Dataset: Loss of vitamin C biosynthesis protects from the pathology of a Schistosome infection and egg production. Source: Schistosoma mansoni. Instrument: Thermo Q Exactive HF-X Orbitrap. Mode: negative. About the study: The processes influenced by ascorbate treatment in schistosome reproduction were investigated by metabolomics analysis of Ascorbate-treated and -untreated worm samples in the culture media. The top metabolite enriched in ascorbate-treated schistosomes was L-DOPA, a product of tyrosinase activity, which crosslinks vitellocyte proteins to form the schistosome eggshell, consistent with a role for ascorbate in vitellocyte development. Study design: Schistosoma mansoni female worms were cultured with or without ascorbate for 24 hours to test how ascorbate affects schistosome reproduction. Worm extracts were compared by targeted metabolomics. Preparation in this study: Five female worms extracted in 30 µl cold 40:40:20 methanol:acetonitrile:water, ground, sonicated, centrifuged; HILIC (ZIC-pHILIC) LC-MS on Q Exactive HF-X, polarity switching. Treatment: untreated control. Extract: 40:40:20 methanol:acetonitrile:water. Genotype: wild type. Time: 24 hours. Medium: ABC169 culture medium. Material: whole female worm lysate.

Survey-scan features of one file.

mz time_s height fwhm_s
369.042 464 1.9e6 9
167.026 464 7.7e5 20
355.048 464 4.8e5 11
227.065 464 3.0e5 8
150.034 464 2.3e5 10
106.981 464 2.3e5 9
138.020 464 1.9e5 16
119.011 464 1.7e5 31
144.992 464 1.6e5 63
296.086 464 1.6e5 11
84.991 464 1.1e5 6
100.004 464 9.9e4 9
333.066 465 2.1e6 10
79.957 465 1.1e6 11
149.003 465 6.1e5 10
500.102 465 4.5e5 8
167.028 465 4.1e5 12
76.970 465 2.7e5 55
143.108 465 1.6e5 48
329.081 465 1.2e5 8
113.061 465 1.2e5 26
156.001 467 6.1e5 69
173.082 467 3.6e5 12
154.947 467 2.6e5 65
188.011 467 2.4e5 7
408.012 467 2.4e5 8
332.147 467 2.2e5 22
126.003 467 2.1e5 8
129.092 467 2.0e5 23
213.150 467 1.9e5 34
131.071 467 1.1e5 6
948.696 467 1.0e5 8
172.958 468 1.1e6 55
829.138 468 8.2e5 8
320.092 468 8.0e5 9
166.070 468 5.9e5 9
165.040 468 5.8e5 10
513.092 468 4.9e5 11
136.991 468 2.7e5 65
680.129 468 2.3e5 9
248.032 468 1.8e5 8
199.001 468 1.8e5 8
996.174 468 1.6e5 7
286.105 468 1.3e5 20
572.080 469 2.6e6 9
275.108 469 6.6e5 16
328.115 469 4.2e5 11
166.033 469 3.4e5 9
255.230 469 3.3e5 7
473.113 469 2.7e5 10
424.033 469 2.7e5 9
381.085 469 2.6e5 15
140.072 469 2.6e5 31
255.045 469 2.4e5 11
344.146 469 2.3e5 36
95.025 469 2.2e5 11
232.979 469 2.0e5 24
256.094 469 1.6e5 7
144.067 469 1.6e5 47
707.090 469 1.5e5 5
185.082 469 1.4e5 46
394.147 469 1.4e5 12
374.086 469 1.4e5 7
345.936 469 1.2e5 9
170.985 469 1.2e5 6
313.082 469 1.2e5 6
346.175 469 1.1e5 8
113.036 470 1.1e6 11
653.140 470 2.0e5 9
118.992 470 1.4e5 25
155.038 470 1.3e5 38
73.568 470 1.0e5 6
132.030 471 1.3e6 3
287.054 471 7.3e5 8
387.152 471 3.5e5 9
378.097 471 3.4e5 7
335.064 471 2.5e5 12
473.162 471 2.3e5 11
199.134 471 2.3e5 28
295.043 471 2.3e5 8
171.139 471 2.2e5 19
255.226 471 1.9e5 41
321.050 471 1.9e5 10
578.010 471 1.4e5 12
123.056 471 1.3e5 10
330.131 471 1.2e5 10
298.028 471 1.1e5 14
135.971 472 2.6e6 50
354.131 472 1.4e6 18
146.014 472 5.8e5 11
306.069 472 4.4e5 8
401.168 472 3.7e5 10
421.158 472 3.4e5 8
306.175 472 2.8e5 10
562.036 472 2.8e5 11
323.038 472 2.7e5 10
184.061 472 1.9e5 18
232.009 472 1.5e5 16
74.036 472 1.5e5 11
567.216 472 1.5e5 6
362.103 472 1.4e5 14
318.131 472 1.4e5 15
146.036 472 1.2e5 8
160.007 472 1.1e5 11
339.200 472 1.0e5 26
146.078 473 7.4e5 14
78.959 473 5.5e5 12
125.900 473 5.0e5 51
146.042 473 4.6e5 10
255.237 473 4.1e5 8
306.067 473 2.8e5 13
187.109 473 2.3e5 8
127.897 473 1.9e5 71
95.980 473 1.9e5 32
877.158 473 1.5e5 9
146.025 473 1.5e5 52
359.157 473 1.5e5 7
143.046 473 1.2e5 10
146.013 474 8.4e5 11
350.049 474 7.5e5 9
306.072 474 5.6e5 13
305.976 474 3.0e5 16
315.081 474 2.7e5 6
146.049 476 5.3e5 10
148.050 476 4.6e5 14
275.054 476 3.9e5 20
448.168 476 2.7e5 15
396.115 476 1.7e5 9
561.111 476 1.6e5 9
187.061 476 1.6e5 22
386.130 476 1.3e5 9
158.970 476 1.2e5 10
158.046 476 1.2e5 17
154.966 476 9.9e4 17
195.051 477 2.7e6 19
225.099 477 7.6e5 10
321.130 477 5.8e5 24
521.132 477 3.5e5 10
299.025 477 3.4e5 17
383.084 477 3.1e5 9
296.052 477 2.5e5 9
212.075 477 1.9e5 66
255.159 477 1.5e5 16
320.011 477 1.5e5 13
467.060 477 1.5e5 5
318.022 477 1.4e5 9
327.181 477 1.2e5 26
377.002 477 1.2e5 11
203.056 477 1.1e5 9
283.353 477 1.0e5 51
72.009 478 5.2e5 8
451.087 478 3.7e5 7
236.031 478 2.9e5 10
318.077 478 2.7e5 7
139.007 478 2.6e5 26
152.996 478 2.5e5 9
111.009 478 2.1e5 50
186.038 478 2.0e5 9
229.083 478 1.6e5 14
232.925 478 1.5e5 22
217.072 478 1.1e5 15
405.066 478 1.1e5 7
228.051 479 8.0e5 9
305.045 479 6.6e5 25
391.147 479 5.6e5 9
140.012 479 4.7e5 9
170.997 479 3.5e5 51
278.001 479 2.1e5 7
215.046 479 1.7e5 7
239.066 479 1.5e5 10
295.094 479 1.3e5 11
273.073 479 1.2e5 8
556.165 480 2.4e6 10
446.152 480 5.6e5 9
214.108 480 2.6e5 14
119.037 480 1.8e5 8
89.009 480 1.6e5 44
272.007 480 1.6e5 9
341.073 480 1.5e5 6
94.030 480 1.4e5 41
304.061 480 1.3e5 28
102.064 481 1.3e5 41
331.126 481 1.3e5 14
583.094 481 9.9e4 7
249.055 482 2.8e6 10
161.045 482 2.1e6 7
171.077 482 4.7e5 13
174.088 482 4.2e5 15
345.080 482 2.5e5 8
172.036 482 1.5e5 9
309.109 482 1.3e5 17
316.115 482 1.0e5 16
243.028 484 3.8e5 7
346.175 484 1.9e5 10
255.309 484 1.8e5 23
300.040 484 1.7e5 32
340.064 484 1.7e5 15
119.059 484 1.7e5 59
346.043 484 1.7e5 6
579.207 484 1.6e5 10
323.092 484 1.5e5 10
185.155 484 1.4e5 39
159.103 484 1.3e5 8
358.126 484 1.1e5 7
169.087 484 1.1e5 6
147.946 484 9.9e4 14
168.043 485 2.5e6 9
474.146 485 1.5e6 17
131.082 485 4.0e5 10
104.037 485 3.4e5 11
296.086 485 3.1e5 9
244.059 485 1.7e5 10
122.985 485 1.3e5 11
404.014 485 1.2e5 8
537.107 485 1.2e5 14
275.102 485 1.0e5 6
216.051 486 1.0e6 17
328.115 486 6.2e5 8
125.899 486 4.0e5 52
454.105 486 3.6e5 10
424.033 486 3.0e5 11
256.094 486 2.3e5 11
559.199 486 2.0e5 9
182.059 486 1.7e5 9
368.038 486 1.5e5 11
551.123 486 1.5e5 9
324.094 486 1.4e5 7
275.089 486 1.3e5 14
444.033 486 1.0e5 7
78.959 487 2.1e6 9
688.173 487 1.1e6 9
347.053 487 4.9e5 10
664.118 487 4.7e5 14
693.119 487 3.4e5 6
303.083 487 3.1e5 17
172.062 487 2.6e5 17
499.107 487 1.4e5 14
312.061 487 1.3e5 8
110.985 488 2.0e6 17
307.115 488 7.5e5 17
188.963 488 3.6e5 14
653.140 488 3.5e5 9
428.059 488 3.0e5 9
245.078 488 2.5e5 14
239.068 488 1.5e5 10
423.030 488 1.5e5 19
545.183 488 1.2e5 6
453.101 489 2.4e6 10
218.067 489 1.1e6 18
221.067 489 8.8e5 30
243.099 489 8.5e5 13
404.105 489 6.3e5 22
437.097 489 5.5e5 15
258.081 489 5.1e5 16
403.556 489 2.9e5 13
531.078 489 2.8e5 8
193.035 489 2.4e5 20
210.088 489 2.1e5 13
240.970 489 1.9e5 41
515.091 489 1.6e5 10
675.122 489 1.4e5 8
423.112 489 1.4e5 17
683.226 489 1.3e5 9
318.131 489 1.2e5 8
160.007 489 1.1e5 9
257.083 489 1.1e5 7
307.075 490 5.0e5 11
404.113 490 4.9e5 13
510.143 490 3.0e5 10
122.025 490 2.8e5 47
483.133 490 2.2e5 14
228.099 490 2.0e5 13
213.088 490 1.9e5 19
335.075 490 1.5e5 7
635.142 490 1.2e5 8
300.120 490 1.0e5 5
161.045 492 3.1e6 9
272.089 492 2.1e6 13
328.059 492 1.8e6 11
146.049 492 6.2e5 10
254.078 492 2.9e5 10
146.036 492 2.2e5 7
216.135 492 2.0e5 13
246.146 492 1.9e5 22
369.987 492 1.7e5 9
480.183 492 1.6e5 8
686.148 492 1.3e5 8
526.118 492 1.3e5 13
808.118 492 1.1e5 7
123.902 493 1.4e6 75
304.115 493 9.0e5 10
288.066 493 3.2e5 13
367.990 493 2.5e5 8
225.391 493 2.4e5 27
334.126 493 2.2e5 17
670.174 493 1.9e5 9
301.966 493 1.8e5 9
76.520 493 1.3e5 18
691.211 493 1.1e5 10
344.033 494 7.4e5 10
305.979 494 3.0e5 7
228.049 494 3.0e5 9
88.056 494 3.0e5 11
331.055 494 3.0e5 7
265.019 494 2.1e5 11
204.005 494 1.6e5 15
168.028 495 1.6e6 9
247.094 495 1.5e6 13
315.081 495 1.0e6 8
184.002 495 3.2e5 9
353.037 495 2.5e5 7
188.056 495 2.5e5 16
337.063 495 2.5e5 7
211.001 495 2.0e5 19
497.093 495 1.3e5 9
330.054 495 1.3e5 7
250.031 495 1.2e5 10
146.013 496 1.2e6 10
99.045 496 1.6e5 44
375.019 496 1.5e5 6
581.133 496 1.4e5 13
242.966 496 1.4e5 23
161.049 496 1.3e5 14
142.996 496 1.3e5 47
316.115 496 1.3e5 16
359.045 496 1.3e5 6
123.904 496 1.2e5 33
113.061 496 1.1e5 17
172.106 496 1.0e5 17
301.065 497 2.7e5 10
343.091 497 2.2e5 8
320.011 497 1.5e5 7
329.081 497 1.4e5 33
301.052 497 1.3e5 11
203.056 497 1.1e5 23
170.833 498 3.7e5 11
194.906 498 3.3e5 17
295.094 498 1.9e5 9
160.061 498 1.7e5 14
186.023 498 1.2e5 9
130.957 498 1.0e5 11
168.836 500 2.2e5 13
116.934 500 1.8e5 55
331.126 500 1.8e5 9
172.830 500 1.7e5 11
229.083 500 1.4e5 21
280.104 500 1.4e5 13
137.967 500 1.2e5 47
299.038 500 1.2e5 9
132.027 501 2.4e5 10
133.027 501 1.5e5 10
305.996 501 1.4e5 9
267.011 501 1.3e5 9
620.137 501 1.3e5 7
235.954 501 1.0e5 13
356.103 502 1.5e5 14
144.975 502 1.1e5 35
101.061 503 2.1e6 94
134.047 503 8.2e5 23
287.050 503 7.3e5 7
115.004 503 7.1e5 10
154.012 503 5.1e5 9
119.036 503 2.8e5 8
247.971 503 1.8e5 13
175.061 503 1.7e5 25
303.024 503 1.6e5 6
214.033 503 1.3e5 6
137.996 503 1.2e5 16
271.105 503 1.1e5 17
428.026 504 1.7e6 10
487.100 504 1.0e6 9
636.199 504 3.1e5 10
429.058 504 2.0e5 9
175.047 504 1.8e5 9
236.015 504 1.8e5 8
251.989 504 1.5e5 7
272.054 504 1.3e5 13
169.986 504 1.2e5 9
132.059 505 5.4e5 14
132.002 505 5.2e5 15
547.121 505 4.7e5 10
210.932 505 3.0e5 14
208.935 506 8.5e5 16
499.204 506 3.1e5 9
326.111 506 2.3e5 17
204.071 506 1.8e5 22
255.227 506 1.5e5 8
248.024 506 1.5e5 14
248.973 506 1.4e5 30
202.036 508 3.3e5 11
158.970 508 1.2e5 22
245.078 508 1.2e5 9
137.003 508 1.0e5 22
218.067 509 2.0e6 8
185.057 509 1.1e6 10
213.088 509 2.1e5 9
255.309 509 2.0e5 49
100.986 509 1.5e5 34
170.046 509 1.4e5 9
89.040 509 1.4e5 14
